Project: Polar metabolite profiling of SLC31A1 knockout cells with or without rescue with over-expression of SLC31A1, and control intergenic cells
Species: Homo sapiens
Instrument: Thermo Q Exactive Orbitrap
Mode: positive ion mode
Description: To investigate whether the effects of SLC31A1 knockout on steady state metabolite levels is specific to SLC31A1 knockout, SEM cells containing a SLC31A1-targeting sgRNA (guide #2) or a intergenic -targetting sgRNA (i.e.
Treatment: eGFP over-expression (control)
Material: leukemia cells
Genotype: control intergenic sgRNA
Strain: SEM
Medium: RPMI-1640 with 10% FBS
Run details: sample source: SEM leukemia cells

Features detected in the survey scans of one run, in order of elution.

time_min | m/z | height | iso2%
2.17 | 302.172 | 9.8e5 | -
2.17 | 263.125 | 9.8e5 | -
2.17 | 139.061 | 9.8e5 | -
2.17 | 157.097 | 9.8e5 | -
2.17 | 276.145 | 9.7e5 | -
2.17 | 192.113 | 9.6e5 | -
2.17 | 279.156 | 9.5e5 | -
2.17 | 176.082 | 9.5e5 | -
2.17 | 203.129 | 9.4e5 | -
2.17 | 174.077 | 9.3e5 | -
2.17 | 257.151 | 9.0e5 | -
2.17 | 234.098 | 8.9e5 | -
2.17 | 143.118 | 8.9e5 | -
2.17 | 221.151 | 8.3e5 | -
2.17 | 304.152 | 8.1e5 | -
2.17 | 258.146 | 7.8e5 | -
2.17 | 298.141 | 7.8e5 | -
2.17 | 231.124 | 7.5e5 | -
2.17 | 227.104 | 7.5e5 | -
2.17 | 146.071 | 7.4e5 | -
2.17 | 200.093 | 7.4e5 | -
2.17 | 305.172 | 7.3e5 | -
2.17 | 187.119 | 7.3e5 | -
2.17 | 237.146 | 7.2e5 | -
2.17 | 258.135 | 7.1e5 | -
2.17 | 282.146 | 6.7e5 | -
2.17 | 316.152 | 6.7e5 | -
2.17 | 268.131 | 6.7e5 | -
2.17 | 230.124 | 6.5e5 | -
2.17 | 156.138 | 6.4e5 | -
2.17 | 198.135 | 6.1e5 | -
2.17 | 228.109 | 6.0e5 | -
2.17 | 162.066 | 5.9e5 | -
2.20 | 325.136 | 1.8e6 | -
2.20 | 515.230 | 1.2e6 | -
2.20 | 357.150 | 8.2e5 | -
2.20 | 441.182 | 7.2e5 | -
2.20 | 429.196 | 6.5e5 | -
2.22 | 130.134 | 9.0e5 | -
2.22 | 156.149 | 6.0e5 | -
